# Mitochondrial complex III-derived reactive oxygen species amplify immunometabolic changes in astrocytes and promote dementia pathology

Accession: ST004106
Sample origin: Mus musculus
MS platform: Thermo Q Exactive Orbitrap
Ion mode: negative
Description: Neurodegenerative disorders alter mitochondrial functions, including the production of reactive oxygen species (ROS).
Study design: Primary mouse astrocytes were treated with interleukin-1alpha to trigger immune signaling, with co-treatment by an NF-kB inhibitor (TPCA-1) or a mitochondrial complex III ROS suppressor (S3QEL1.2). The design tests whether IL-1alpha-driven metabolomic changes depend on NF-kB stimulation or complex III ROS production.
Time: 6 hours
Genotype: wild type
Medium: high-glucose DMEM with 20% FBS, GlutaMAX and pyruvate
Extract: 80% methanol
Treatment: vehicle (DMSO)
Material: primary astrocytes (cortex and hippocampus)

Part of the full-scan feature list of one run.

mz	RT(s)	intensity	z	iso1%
166.985	864	3.0e4	-	-
180.030	864	2.9e4	-	-
128.018	864	2.9e4	-	-
324.909	865	3.1e5	-	-
111.020	865	2.7e5	-	-
342.920	865	1.1e5	-	-
299.955	865	7.4e4	-	-
96.957	865	6.8e4	-	-
198.908	865	5.4e4	-	-
187.097	865	5.1e4	-	-
274.964	865	4.7e4	-	-
178.930	865	4.2e4	-	-
163.015	865	2.8e4	-	-
402.995	866	3.0e5	1	11
282.971	866	1.9e5	2	19
700.881	866	1.4e5	1	30
306.899	866	7.5e4	-	-
96.964	866	6.5e4	-	-
135.031	866	5.3e4	-	-
504.928	866	4.8e4	-	-
270.948	866	4.5e4	-	-
253.462	866	4.2e4	-	-
283.956	866	3.2e4	-	-
150.019	866	3.0e4	-	-
275.017	867	1.7e5	-	-
269.950	867	8.3e4	-	-
257.176	867	7.1e4	-	-
294.862	867	3.9e4	-	-
820.825	867	3.7e4	-	-
493.946	867	3.6e4	-	-
96.973	867	3.3e4	-	-
602.905	869	2.5e5	1	27
97.959	869	1.2e5	-	-
276.927	869	1.0e5	-	-
372.984	869	6.8e4	-	-
178.964	869	5.0e4	-	-
276.918	869	4.7e4	-	-
79.957	869	3.5e4	-	-
322.967	869	3.1e4	-	-
155.021	869	2.9e4	-	-
798.851	869	2.9e4	-	-
252.960	870	3.1e5	-	-
176.917	870	2.5e5	-	-
314.875	870	1.2e5	-	-
218.905	870	1.1e5	-	-
254.894	870	8.9e4	-	-
336.858	870	8.7e4	-	-
314.864	870	7.5e4	-	-
276.842	870	7.1e4	-	-
586.933	870	6.6e4	-	-
232.883	870	6.6e4	-	-
175.937	870	6.4e4	-	-
197.885	870	6.1e4	-	-
259.839	870	6.1e4	-	-
412.849	870	6.0e4	-	-
722.860	870	5.6e4	-	-
368.968	870	5.3e4	-	-
198.927	870	5.2e4	-	-
260.953	870	4.4e4	-	-
116.934	870	3.7e4	-	-
412.839	870	3.6e4	-	-
434.832	870	3.4e4	-	-
178.950	871	1.5e5	-	-
118.942	871	9.6e4	-	-
94.030	871	7.9e4	-	-
238.972	871	5.7e4	-	-
303.458	871	3.3e4	-	-
140.986	871	2.9e4	-	-
238.891	871	2.9e4	-	-
236.884	871	2.8e4	-	-
336.867	872	7.2e4	-	-
298.909	872	4.5e4	-	-
284.949	872	3.9e4	-	-
96.965	872	3.7e4	-	-
264.474	872	3.5e4	-	-
161.036	872	3.3e4	-	-
414.847	872	2.8e4	-	-
218.944	874	1.1e5	-	-
122.033	874	3.3e4	-	-
217.948	874	3.1e4	-	-
140.967	874	2.9e4	-	-
216.918	875	2.9e5	-	-
254.904	875	2.5e5	-	-
270.925	875	2.2e5	-	-
252.915	875	1.9e5	-	-
272.914	875	1.5e5	-	-
412.860	875	4.6e4	-	-
404.043	875	3.7e4	-	-
332.881	875	2.8e4	-	-
288.987	876	3.3e5	1	7
200.986	876	2.7e5	1	8
359.002	876	1.3e5	-	-
348.902	876	6.6e4	-	-
200.945	876	5.0e4	-	-
238.901	876	4.6e4	-	-
87.045	876	3.1e4	-	-
138.971	878	3.7e5	-	-
260.475	878	4.2e4	-	-
354.061	878	3.0e4	-	-
254.991	879	4.6e4	-	-
176.035	879	3.6e4	-	-
377.012	879	3.4e4	-	-
251.470	880	3.8e5	-	-
601.922	880	1.2e5	-	-
699.899	880	6.9e4	-	-
585.949	880	6.4e4	-	-
274.472	880	4.9e4	-	-
322.475	880	3.4e4	-	-
282.479	881	2.1e5	-	-
300.458	881	2.0e5	2	22
402.011	881	1.2e5	-	-
623.905	881	5.4e4	-	-
167.035	881	4.9e4	-	-
252.468	881	3.8e4	-	-
269.458	881	3.2e4	-	-
191.013	883	3.4e5	1	8
372.970	883	3.0e5	1	13
363.035	883	4.8e4	-	-
282.981	883	3.1e4	-	-
184.955	884	1.1e5	-	-
204.026	884	4.5e4	-	-
139.051	884	4.3e4	-	-
602.925	884	3.0e4	-	-
290.945	885	8.8e4	-	-
251.970	885	7.8e4	-	-
190.951	885	6.5e4	-	-
360.431	885	3.7e4	-	-
191.010	887	3.9e5	1	7
191.008	887	1.4e5	1	20
191.034	887	7.0e4	-	-
217.016	887	5.6e4	-	-
213.001	887	5.4e4	-	-
254.999	887	4.2e4	-	-
229.020	887	4.1e4	-	-
296.990	887	4.1e4	-	-
216.013	887	3.1e4	-	-
296.998	887	2.9e4	-	-
168.999	888	4.1e5	1	10
293.997	888	2.1e5	-	-
310.966	888	2.0e5	1	15
310.978	888	8.5e4	-	-
290.967	888	6.7e4	-	-
506.919	888	4.4e4	-	-
355.001	888	4.0e4	-	-
392.956	888	3.5e4	-	-
250.986	888	2.8e4	-	-
338.988	889	2.2e5	-	-
87.020	889	2.0e5	-	-
450.948	889	4.1e4	-	-
408.955	889	3.8e4	-	-
332.948	890	1.1e5	-	-
94.981	890	1.0e5	-	-
203.029	890	8.1e4	-	-
295.994	890	4.7e4	-	-
191.031	892	1.5e5	-	-
371.974	892	9.0e4	-	-
191.005	892	6.4e4	-	-
430.924	892	5.5e4	-	-
191.037	892	3.9e4	-	-
85.029	893	2.8e5	-	-
412.869	893	1.1e5	-	-
408.943	893	9.1e4	1	25
150.056	893	3.9e4	-	-
334.880	893	3.6e4	-	-
532.828	894	3.2e4	-	-
268.997	896	6.4e4	-	-
181.947	896	2.8e4	-	-
217.003	897	9.1e4	-	-
239.981	897	4.4e4	-	-
368.999	897	3.9e4	-	-
121.039	897	2.9e4	-	-
176.936	898	3.7e5	-	-
178.960	898	1.3e5	-	-
410.880	898	5.6e4	-	-
456.833	898	4.1e4	-	-
200.961	898	3.9e4	-	-
418.878	898	3.8e4	-	-
123.028	898	3.6e4	-	-
336.887	899	1.0e5	-	-
434.851	899	8.5e4	-	-
412.882	899	5.3e4	-	-
280.909	899	3.4e4	-	-
374.914	899	3.3e4	-	-
434.864	901	3.9e4	-	-
220.971	901	3.1e4	-	-
358.940	902	5.5e4	-	-
225.999	902	4.8e4	-	-
314.905	903	1.9e5	-	-
258.926	903	4.1e4	-	-
232.902	903	3.5e4	-	-
191.091	903	3.2e4	-	-
278.934	903	3.0e4	-	-
298.919	905	9.7e4	-	-
292.923	905	8.1e4	-	-
175.025	905	7.9e4	-	-
205.035	905	7.6e4	-	-
304.061	905	3.7e4	-	-
157.014	905	3.3e4	-	-
238.910	905	3.1e4	-	-
276.895	906	4.7e4	-	-
